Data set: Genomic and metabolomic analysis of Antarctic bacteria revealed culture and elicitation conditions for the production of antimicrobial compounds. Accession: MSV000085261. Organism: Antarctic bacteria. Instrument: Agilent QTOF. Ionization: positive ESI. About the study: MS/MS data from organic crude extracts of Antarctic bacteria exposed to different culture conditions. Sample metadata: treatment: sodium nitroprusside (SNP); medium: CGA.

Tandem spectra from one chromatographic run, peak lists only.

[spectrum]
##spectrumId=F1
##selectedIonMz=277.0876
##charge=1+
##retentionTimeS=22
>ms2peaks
54.984 <26> 56.965 <83> 58.064 <98> 65.038 <22>
68.051 <100> 68.963 <63> 80.051 <69> 84.085 <78>
96.041 <79> 110.056 <70> 112.919 <31> 120.040 <34>
124.079 <43> 126.091 <39> 144.079 <45> 159.055 <56>
219.075 <31>

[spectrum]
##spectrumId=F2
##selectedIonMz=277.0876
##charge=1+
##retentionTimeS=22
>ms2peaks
54.037 <48> 56.046 <63> 56.070 <3> 56.964 <34>
65.040 <48> 68.961 <100> 71.927 <23> 79.057 <39>
82.983 <14> 89.041 <23> 95.064 <32> 97.068 <38>
98.972 <27> 115.051 <14> 156.882 <54> 158.058 <35>

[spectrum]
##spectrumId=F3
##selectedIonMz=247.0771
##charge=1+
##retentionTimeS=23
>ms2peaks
51.022 <32> 53.036 <23> 56.047 <8> 56.963 <34>
58.064 <30> 60.984 <10> 65.037 <60> 67.053 <20>
71.055 <100> 76.096 <25> 98.936 <4> 108.041 <26>

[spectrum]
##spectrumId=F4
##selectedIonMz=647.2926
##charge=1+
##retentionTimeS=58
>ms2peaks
56.050 <50> 57.033 <54> 82.062 <49> 84.080 <100>
179.075 <71> 193.091 <54> 209.043 <48> 225.070 <63>
318.101 <58> 318.115 <53> 319.086 <49> 331.077 <61>
349.094 <49> 350.157 <46> 356.104 <45> 386.179 <47>
404.154 <58> 410.182 <49> 432.162 <44> 491.237 <53>
517.205 <49> 647.292 <52>

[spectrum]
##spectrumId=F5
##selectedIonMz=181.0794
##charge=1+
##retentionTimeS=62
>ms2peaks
50.009 <28> 51.017 <100> 52.025 <40> 53.032 <10>
54.027 <8> 55.011 <6> 63.015 <27> 64.022 <7>
65.032 <19> 72.987 <8> 74.008 <9> 75.014 <44>
77.030 <55> 78.038 <9> 79.049 <9> 80.041 <7>
89.027 <13> 91.033 <9> 100.014 <8> 101.029 <11>
102.034 <8> 126.031 <10>

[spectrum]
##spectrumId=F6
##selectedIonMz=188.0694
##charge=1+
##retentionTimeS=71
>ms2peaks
50.001 <8> 51.009 <34> 61.997 <12> 63.005 <100>
64.010 <6> 65.022 <30> 66.013 <6> 75.002 <8>
77.017 <18> 78.020 <5> 88.009 <6> 89.013 <83>
90.021 <13> 91.028 <10> 102.017 <8> 113.005 <16>
115.022 <85> 116.026 <18> 118.025 <3> 128.029 <5>
141.024 <6> 143.035 <6>

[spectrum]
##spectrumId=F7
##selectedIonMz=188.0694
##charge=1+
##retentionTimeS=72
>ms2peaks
51.010 <48> 61.998 <5> 63.006 <48> 65.023 <47>
66.030 <6> 75.004 <12> 76.011 <19> 77.021 <15>
87.005 <3> 88.008 <5> 89.015 <100> 90.022 <8>
91.030 <5> 101.011 <10> 103.032 <5> 113.018 <4>
114.015 <16> 115.025 <80> 117.027 <4> 118.031 <10>
140.011 <8> 141.019 <14>

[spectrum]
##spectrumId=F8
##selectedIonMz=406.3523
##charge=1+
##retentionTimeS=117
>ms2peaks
55.034 <3> 55.048 <12> 56.043 <21> 57.063 <88>
58.056 <28> 58.065 <11> 67.046 <8> 69.064 <5>
70.057 <100> 71.059 <11> 72.072 <20> 82.061 <8>
84.072 <16> 86.051 <11> 86.085 <18> 88.065 <20>
92.044 <4> 103.046 <3> 112.061 <3> 114.077 <6>
195.059 <5> 229.856 <7>

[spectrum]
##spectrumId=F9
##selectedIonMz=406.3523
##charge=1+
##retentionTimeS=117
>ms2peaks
55.048 <13> 56.042 <3> 57.064 <59> 58.058 <18>
69.064 <2> 70.058 <100> 71.059 <12> 72.070 <8>
80.038 <4> 85.075 <3> 86.084 <14> 89.048 <4>
102.080 <7> 117.054 <5> 245.990 <6> 306.873 <2>
358.116 <2>

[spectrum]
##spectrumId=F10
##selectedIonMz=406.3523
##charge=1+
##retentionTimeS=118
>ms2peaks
53.034 <6> 55.048 <12> 56.042 <14> 57.063 <100>
58.058 <38> 59.043 <10> 68.043 <6> 70.057 <87>
70.940 <2> 71.064 <8> 72.071 <8> 84.072 <26>
86.085 <17> 98.079 <4> 102.079 <21> 123.072 <6>
177.966 <3> 278.737 <11>

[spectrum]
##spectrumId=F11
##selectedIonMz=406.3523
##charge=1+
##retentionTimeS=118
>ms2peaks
55.048 <13> 56.046 <10> 57.064 <69> 58.058 <55>
59.029 <5> 60.013 <5> 68.042 <25> 70.057 <100>
71.062 <28> 72.072 <10> 88.059 <10> 98.085 <7>
102.080 <27> 109.093 <10> 152.848 <8> 196.181 <3>
221.065 <5> 263.071 <6> 285.905 <3> 404.240 <4>

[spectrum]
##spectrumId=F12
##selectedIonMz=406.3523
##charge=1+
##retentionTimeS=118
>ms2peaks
55.048 <5> 56.042 <9> 57.064 <77> 58.058 <30>
60.036 <7> 70.056 <100> 71.075 <7> 72.072 <8>
74.054 <5> 84.069 <3> 88.063 <31> 89.068 <5>
100.064 <3> 102.080 <6> 114.077 <6> 144.072 <3>
168.030 <4>

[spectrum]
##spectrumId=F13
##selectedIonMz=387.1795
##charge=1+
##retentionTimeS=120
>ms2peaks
51.032 <7> 65.048 <3> 77.052 <36> 79.068 <43>
91.071 <6> 93.085 <4> 103.072 <24> 104.080 <2>
105.089 <100> 106.090 <9>

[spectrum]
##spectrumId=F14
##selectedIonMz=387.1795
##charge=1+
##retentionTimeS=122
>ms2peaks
65.031 <3> 77.029 <46> 78.035 <3> 79.045 <50>
80.050 <2> 91.043 <11> 103.043 <18> 104.046 <2>
105.058 <100> 106.062 <10> 153.055 <2> 166.054 <2>

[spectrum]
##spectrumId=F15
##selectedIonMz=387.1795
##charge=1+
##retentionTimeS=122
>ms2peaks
51.017 <4> 53.032 <2> 55.048 <3> 61.020 <3>
67.047 <3> 69.026 <6> 77.030 <51> 78.032 <8>
79.045 <30> 80.049 <4> 91.042 <9> 92.043 <3>
103.042 <26> 104.053 <2> 105.058 <100> 106.061 <14>
120.036 <3> 129.017 <3> 142.059 <4> 145.079 <2>
153.050 <3> 172.084 <2>

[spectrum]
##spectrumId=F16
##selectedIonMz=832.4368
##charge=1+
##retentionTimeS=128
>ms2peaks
108.040 <67> 122.059 <73> 137.075 <69> 162.084 <64>
177.994 <64> 193.947 <66> 202.001 <66> 205.092 <85>
231.019 <59> 249.119 <100> 250.118 <64> 277.024 <79>
278.140 <70> 289.113 <85> 303.038 <72> 305.048 <70>
388.119 <63> 429.210 <79> 457.203 <72> 473.202 <82>
474.205 <65> 475.218 <64>

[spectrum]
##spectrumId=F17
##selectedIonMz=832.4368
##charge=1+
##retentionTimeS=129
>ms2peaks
57.067 <88> 166.957 <57> 177.096 <70> 197.045 <58>
203.076 <100> 218.016 <89> 221.084 <58> 234.087 <59>
259.102 <60> 261.028 <56> 276.043 <71> 277.016 <70>
279.037 <72> 283.352 <59> 301.023 <89> 317.052 <68>
334.206 <77> 389.129 <78> 403.289 <68> 459.216 <74>
473.204 <65> 475.212 <59>

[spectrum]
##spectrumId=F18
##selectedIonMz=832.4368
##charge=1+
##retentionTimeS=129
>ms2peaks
131.058 <47> 150.939 <46> 152.069 <59> 152.096 <48>
163.119 <49> 209.033 <69> 220.037 <46> 233.032 <67>
234.042 <47> 237.029 <51> 265.028 <48> 276.049 <51>
303.031 <48> 305.056 <100> 318.183 <54> 319.030 <50>
322.169 <49> 443.193 <49> 457.222 <52> 459.231 <53>
473.203 <94> 475.218 <69>

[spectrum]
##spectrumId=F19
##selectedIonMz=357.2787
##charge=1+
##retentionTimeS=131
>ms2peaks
53.015 <10> 54.995 <16> 55.031 <94> 65.012 <12>
67.025 <100> 69.040 <11> 77.005 <35> 79.020 <39>
81.036 <54> 91.015 <70> 92.018 <13> 93.031 <26>
94.034 <7> 95.045 <16> 103.015 <7> 105.027 <32>
106.026 <9> 107.040 <15> 117.019 <9> 119.034 <20>
121.046 <10> 131.027 <10>

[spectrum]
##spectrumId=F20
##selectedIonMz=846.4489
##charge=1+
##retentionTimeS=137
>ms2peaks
82.069 <67> 84.079 <64> 108.041 <66> 122.051 <87>
162.088 <55> 219.016 <79> 219.028 <63> 230.005 <65>
233.028 <100> 235.047 <61> 248.001 <57> 248.051 <70>
249.120 <55> 278.151 <84> 289.109 <54> 303.033 <63>
334.208 <63> 416.294 <53> 417.309 <58> 470.229 <55>
487.220 <66> 489.231 <88>

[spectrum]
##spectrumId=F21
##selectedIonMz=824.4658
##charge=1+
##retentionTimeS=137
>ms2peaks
71.082 <45> 84.081 <52> 93.069 <40> 169.013 <33>
180.009 <62> 181.016 <53> 182.025 <100> 183.028 <46>
193.039 <35> 196.040 <83> 197.032 <34> 199.051 <33>
200.060 <31> 209.039 <62> 225.031 <35> 227.051 <34>
235.047 <33> 237.028 <55> 239.043 <82> 253.061 <43>
281.056 <63> 435.225 <32>

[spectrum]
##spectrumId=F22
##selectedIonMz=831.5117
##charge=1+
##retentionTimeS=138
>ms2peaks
84.070 <66> 109.085 <44> 168.987 <47> 237.107 <38>
320.071 <60> 340.134 <37> 346.065 <42> 350.123 <48>
373.068 <40> 386.022 <39> 422.260 <38> 432.120 <84>
489.232 <52> 490.228 <40> 504.243 <88> 567.233 <54>
574.202 <37> 595.326 <36> 671.333 <70> 672.311 <37>
672.337 <42> 689.330 <100>

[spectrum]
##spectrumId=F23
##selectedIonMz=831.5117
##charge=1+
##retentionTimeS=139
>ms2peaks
84.071 <75> 144.031 <48> 205.073 <59> 279.054 <61>
297.099 <46> 347.075 <48> 350.127 <53> 365.170 <46>
386.121 <43> 447.123 <63> 489.229 <100> 500.145 <62>
504.244 <56> 507.233 <51> 533.212 <49> 536.154 <43>
659.319 <68> 671.334 <50> 689.337 <96> 690.334 <43>
813.406 <70> 831.509 <46>

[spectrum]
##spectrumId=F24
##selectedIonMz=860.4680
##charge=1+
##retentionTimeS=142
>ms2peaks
117.041 <44> 179.969 <43> 181.033 <48> 205.093 <59>
207.108 <49> 233.031 <48> 249.112 <54> 275.040 <54>
277.025 <54> 303.041 <51> 303.070 <45> 305.049 <52>
315.036 <45> 318.264 <47> 321.060 <47> 334.207 <100>
345.195 <60> 361.042 <54> 389.195 <50> 431.317 <80>
501.234 <61> 503.254 <70>

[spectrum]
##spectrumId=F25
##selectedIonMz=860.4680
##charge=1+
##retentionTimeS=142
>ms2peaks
149.065 <46> 151.094 <41> 220.992 <44> 231.016 <43>
233.025 <73> 233.085 <45> 235.051 <48> 247.099 <46>
247.991 <44> 248.012 <54> 251.095 <42> 275.041 <67>
276.048 <100> 300.040 <55> 303.036 <52> 305.048 <43>
317.065 <46> 333.196 <46> 361.039 <45> 390.129 <41>
446.124 <42> 504.244 <50>

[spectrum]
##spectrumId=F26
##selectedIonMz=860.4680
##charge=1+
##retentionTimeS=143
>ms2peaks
165.100 <68> 203.077 <94> 205.100 <54> 205.119 <48>
219.105 <100> 221.028 <42> 247.105 <48> 264.026 <41>
274.031 <41> 277.020 <42> 289.117 <45> 301.024 <47>
303.041 <45> 305.050 <88> 334.212 <64> 335.176 <41>
346.082 <41> 359.040 <41> 361.041 <66> 386.112 <52>
459.128 <43> 503.237 <42>

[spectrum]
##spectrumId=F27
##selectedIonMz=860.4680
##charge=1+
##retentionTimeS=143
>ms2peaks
122.055 <100> 176.941 <40> 205.092 <51> 219.105 <54>
235.019 <60> 235.046 <43> 249.019 <46> 261.118 <62>
264.024 <45> 268.070 <47> 276.050 <61> 277.021 <66>
305.065 <44> 306.172 <41> 308.146 <44> 313.128 <43>
333.048 <44> 360.059 <65> 361.034 <53> 373.276 <42>
486.234 <47> 501.221 <53>

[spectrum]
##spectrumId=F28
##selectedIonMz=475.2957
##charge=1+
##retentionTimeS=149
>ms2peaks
55.064 <3> 57.080 <100> 58.083 <4> 77.052 <31>
78.055 <6> 91.069 <12> 95.064 <6> 104.079 <2>
105.087 <5> 117.089 <4> 119.103 <2> 147.142 <6>
152.088 <6> 153.095 <9> 157.037 <2> 175.044 <9>
215.060 <4> 251.092 <12> 252.090 <3> 252.107 <3>

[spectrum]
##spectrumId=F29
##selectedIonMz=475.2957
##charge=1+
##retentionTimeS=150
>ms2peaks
51.031 <4> 55.064 <7> 57.079 <100> 58.083 <5>
65.047 <3> 77.052 <25> 78.055 <3> 91.071 <8>
95.067 <6> 104.081 <2> 105.087 <4> 115.071 <2>
117.031 <4> 119.106 <3> 129.026 <2> 132.118 <4>
152.086 <6> 153.093 <11> 157.028 <2> 175.047 <7>
215.066 <5> 251.085 <14>

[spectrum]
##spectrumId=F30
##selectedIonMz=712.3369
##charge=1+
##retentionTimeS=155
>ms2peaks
57.069 <5> 77.038 <6> 93.057 <3> 94.064 <44>
95.068 <3> 104.047 <43> 105.051 <9> 119.059 <7>
120.080 <8> 145.074 <5> 178.158 <6> 179.164 <3>
181.086 <5> 196.110 <6> 197.106 <100> 198.109 <12>
223.122 <38> 224.124 <10> 259.066 <3> 265.169 <5>
281.201 <55> 282.202 <13>

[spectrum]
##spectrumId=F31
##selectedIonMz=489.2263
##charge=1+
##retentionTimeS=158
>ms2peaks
69.023 <3> 77.030 <13> 79.045 <8> 91.044 <7>
93.059 <3> 103.042 <6> 105.058 <100> 106.060 <11>
119.035 <3>

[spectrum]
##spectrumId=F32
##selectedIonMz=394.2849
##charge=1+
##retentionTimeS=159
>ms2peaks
55.048 <31> 57.064 <11> 65.030 <17> 80.039 <8>
92.040 <22> 93.046 <100> 94.048 <8> 106.038 <10>
107.047 <49> 108.054 <14> 118.038 <13> 120.066 <21>
134.033 <17> 156.061 <8> 166.044 <12> 167.051 <31>
168.059 <10> 181.052 <10> 182.059 <10> 183.069 <38>
184.077 <77> 185.078 <15>

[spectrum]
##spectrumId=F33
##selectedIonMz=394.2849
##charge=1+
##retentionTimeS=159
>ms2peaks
55.048 <34> 65.030 <12> 80.041 <15> 83.079 <9>
92.040 <13> 93.047 <100> 106.018 <10> 106.039 <17>
107.048 <55> 108.055 <18> 120.068 <31> 130.052 <8>
134.031 <36> 135.077 <8> 156.063 <11> 157.066 <13>
167.051 <40> 168.058 <11> 182.060 <12> 183.070 <63>
184.077 <87> 185.079 <13>

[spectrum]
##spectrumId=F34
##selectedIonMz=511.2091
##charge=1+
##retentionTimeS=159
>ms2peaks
55.047 <12> 57.063 <100> 58.056 <22> 69.023 <7>
69.060 <7> 70.057 <24> 71.077 <25> 74.051 <6>
77.026 <6> 81.022 <10> 81.059 <13> 83.073 <12>
85.054 <6> 88.070 <8> 95.079 <12> 102.080 <20>
141.052 <10> 149.002 <9> 224.109 <6> 228.138 <5>
337.100 <16> 382.716 <11>

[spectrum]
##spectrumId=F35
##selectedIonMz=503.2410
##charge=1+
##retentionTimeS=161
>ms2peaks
69.033 <4> 77.039 <6> 79.053 <13> 83.048 <4>
91.053 <30> 103.052 <7> 105.070 <100> 106.071 <11>
117.054 <4> 117.068 <10> 118.066 <11> 119.085 <43>
120.088 <4> 130.066 <5> 132.080 <30> 144.080 <13>
145.087 <12> 146.093 <4> 158.094 <7> 159.103 <6>
174.126 <24> 175.130 <6>

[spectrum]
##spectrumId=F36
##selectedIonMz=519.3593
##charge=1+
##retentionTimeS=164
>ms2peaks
57.069 <6> 77.037 <5> 91.054 <9> 94.063 <4>
105.067 <5> 106.065 <7> 117.056 <10> 118.063 <40>
119.066 <6> 119.079 <4> 130.066 <9> 131.071 <9>
132.080 <72> 133.082 <4> 134.095 <4> 144.081 <20>
145.089 <11> 146.092 <10> 158.095 <22> 159.101 <24>
174.126 <100> 175.128 <22>

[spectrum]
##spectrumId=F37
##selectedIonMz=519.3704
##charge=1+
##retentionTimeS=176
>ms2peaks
57.070 <100> 58.076 <3> 69.036 <5> 77.039 <2>
91.052 <10> 92.058 <3> 94.062 <3> 105.069 <6>
131.079 <5> 132.091 <5> 133.081 <3> 147.115 <2>
156.020 <18> 174.031 <9> 215.029 <3> 233.025 <3>
235.081 <2> 250.061 <56> 251.067 <8> 253.098 <4>
306.125 <3> 432.238 <3>

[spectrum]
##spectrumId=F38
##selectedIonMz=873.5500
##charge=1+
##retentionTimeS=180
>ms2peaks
55.015 <25> 67.056 <18> 83.057 <12> 95.087 <16>
107.083 <20> 109.100 <32> 111.039 <11> 139.068 <26>
170.049 <12> 190.123 <16> 198.082 <34> 203.042 <12>
214.163 <11> 219.171 <21> 351.207 <28> 389.274 <13>
469.325 <18> 470.258 <15> 483.278 <13> 573.318 <12>
711.484 <14> 873.544 <100>

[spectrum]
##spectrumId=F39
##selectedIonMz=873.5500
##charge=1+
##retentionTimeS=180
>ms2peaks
59.075 <12> 83.047 <18> 143.032 <22> 145.999 <21>
166.082 <12> 174.132 <22> 186.036 <22> 197.003 <9>
219.170 <25> 259.071 <20> 287.147 <27> 297.092 <14>
317.185 <13> 328.148 <20> 371.242 <32> 470.279 <13>
516.350 <14> 557.301 <12> 559.325 <13> 712.498 <17>
713.539 <10> 873.545 <100>

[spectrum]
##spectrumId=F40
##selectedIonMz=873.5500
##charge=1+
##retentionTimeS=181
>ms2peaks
96.038 <21> 134.098 <20> 162.141 <34> 175.126 <17>
180.058 <16> 200.150 <16> 236.148 <15> 297.083 <27>
331.220 <23> 340.143 <13> 382.255 <16> 387.260 <15>
427.220 <19> 557.281 <14> 558.288 <20> 559.288 <20>
571.315 <15> 572.289 <11> 712.512 <22> 713.520 <23>
747.331 <13> 873.549 <100>

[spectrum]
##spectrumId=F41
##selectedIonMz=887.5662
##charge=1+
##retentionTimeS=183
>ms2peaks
91.061 <17> 92.073 <48> 96.108 <28> 119.103 <26>
120.110 <16> 165.154 <25> 169.118 <34> 174.161 <100>
195.121 <17> 214.198 <17> 254.147 <37> 361.258 <19>
362.285 <23> 391.331 <18> 399.340 <33> 474.420 <18>
483.387 <20> 487.418 <23> 572.419 <29> 717.648 <29>
726.680 <19> 727.641 <18>

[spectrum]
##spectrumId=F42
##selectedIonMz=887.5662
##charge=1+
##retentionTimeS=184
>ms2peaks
57.080 <19> 73.041 <44> 78.054 <25> 174.153 <20>
175.159 <33> 182.119 <19> 185.074 <49> 293.170 <19>
315.206 <22> 347.300 <47> 387.336 <24> 409.245 <22>
409.320 <43> 410.316 <15> 538.412 <26> 571.408 <17>
572.394 <30> 572.425 <17> 646.452 <50> 725.640 <100>
726.627 <22> 885.655 <18>

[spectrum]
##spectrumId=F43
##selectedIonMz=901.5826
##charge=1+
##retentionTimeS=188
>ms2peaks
91.053 <35> 99.024 <60> 119.084 <71> 119.848 <6>
175.111 <17> 182.029 <16> 199.132 <13> 207.112 <6>
257.071 <7> 275.084 <9> 315.113 <6> 345.193 <8>
393.148 <7> 498.295 <13> 509.300 <7> 543.205 <9>
571.288 <17> 739.524 <28> 740.544 <7> 767.553 <9>
781.520 <7> 901.574 <100>

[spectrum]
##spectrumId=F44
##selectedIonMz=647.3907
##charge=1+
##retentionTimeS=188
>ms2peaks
57.068 <43> 83.049 <92> 85.028 <27> 85.099 <45>
88.075 <78> 91.049 <35> 97.098 <53> 99.043 <75>
102.105 <18> 122.069 <51> 133.042 <45> 145.098 <100>
147.092 <35> 149.017 <89> 212.244 <45> 230.237 <50>
256.258 <31> 277.158 <46> 282.159 <30> 376.161 <35>
410.369 <32> 512.300 <23>

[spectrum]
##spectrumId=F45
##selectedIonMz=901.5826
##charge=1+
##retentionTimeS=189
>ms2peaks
71.061 <37> 97.026 <29> 149.015 <59> 211.188 <50>
219.168 <39> 280.091 <48> 329.080 <46> 375.156 <33>
409.167 <64> 418.207 <22> 431.177 <38> 450.423 <60>
497.301 <37> 571.292 <51> 586.313 <50> 645.328 <37>
659.350 <23> 696.360 <43> 739.521 <100> 740.271 <32>
740.515 <42> 842.568 <32>

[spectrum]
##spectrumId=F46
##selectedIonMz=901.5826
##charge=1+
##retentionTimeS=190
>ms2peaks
69.073 <12> 197.114 <9> 203.145 <18> 215.160 <10>
219.171 <10> 229.100 <11> 248.152 <16> 255.068 <13>
262.304 <15> 275.118 <11> 395.214 <10> 461.273 <9>
553.356 <12> 570.224 <9> 571.305 <10> 572.299 <10>
573.291 <16> 641.621 <18> 660.366 <11> 739.531 <36>
883.543 <16> 901.574 <100>

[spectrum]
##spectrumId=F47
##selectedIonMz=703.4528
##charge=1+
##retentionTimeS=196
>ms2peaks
57.031 <28> 69.031 <27> 71.085 <33> 73.024 <32>
77.040 <29> 85.026 <39> 87.039 <66> 88.036 <43>
95.088 <12> 107.083 <100> 119.088 <65> 133.060 <13>
133.099 <29> 135.073 <10> 147.112 <42> 242.982 <22>
267.108 <21> 274.094 <30> 285.118 <17> 400.175 <32>
419.179 <26> 703.448 <33>

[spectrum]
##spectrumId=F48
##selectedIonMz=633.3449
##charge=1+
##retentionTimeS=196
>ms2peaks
57.073 <10> 70.070 <25> 71.081 <13> 74.095 <5>
81.034 <15> 84.087 <10> 86.095 <100> 88.016 <22>
91.048 <23> 97.098 <17> 149.023 <13> 191.072 <5>
198.115 <5> 221.100 <16> 332.247 <4> 406.358 <8>
439.351 <9> 463.147 <11>

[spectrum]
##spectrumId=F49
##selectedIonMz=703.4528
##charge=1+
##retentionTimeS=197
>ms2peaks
55.054 <100> 57.068 <98> 69.033 <26> 69.066 <32>
71.058 <26> 83.047 <45> 85.025 <71> 91.052 <36>
100.045 <27> 119.084 <61> 120.086 <28> 142.081 <22>
143.056 <35> 144.076 <63> 155.064 <38> 174.127 <70>
233.029 <38> 281.191 <31> 327.065 <42> 373.197 <37>
383.120 <26> 407.301 <64>

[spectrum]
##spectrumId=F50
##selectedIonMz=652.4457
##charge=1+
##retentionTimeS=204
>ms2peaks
57.069 <100> 58.073 <10> 69.069 <2> 86.096 <3>
87.044 <2> 91.053 <11> 133.098 <3> 147.113 <4>
176.097 <2> 210.098 <2> 222.120 <3> 233.036 <2>
251.043 <13> 327.076 <70> 328.078 <21> 329.079 <3>
383.136 <12> 384.137 <3>

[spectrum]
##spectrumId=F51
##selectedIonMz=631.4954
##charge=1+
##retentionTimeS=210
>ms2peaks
57.069 <100> 58.073 <11> 91.056 <8> 108.017 <5>
147.118 <11> 170.039 <24> 174.026 <4> 184.050 <7>
194.068 <5> 212.079 <4> 226.098 <5> 227.097 <5>
230.096 <6> 231.098 <5> 250.062 <56> 251.067 <5>
268.142 <6> 306.121 <67> 307.126 <6> 362.189 <27>
363.178 <10> 418.248 <5>
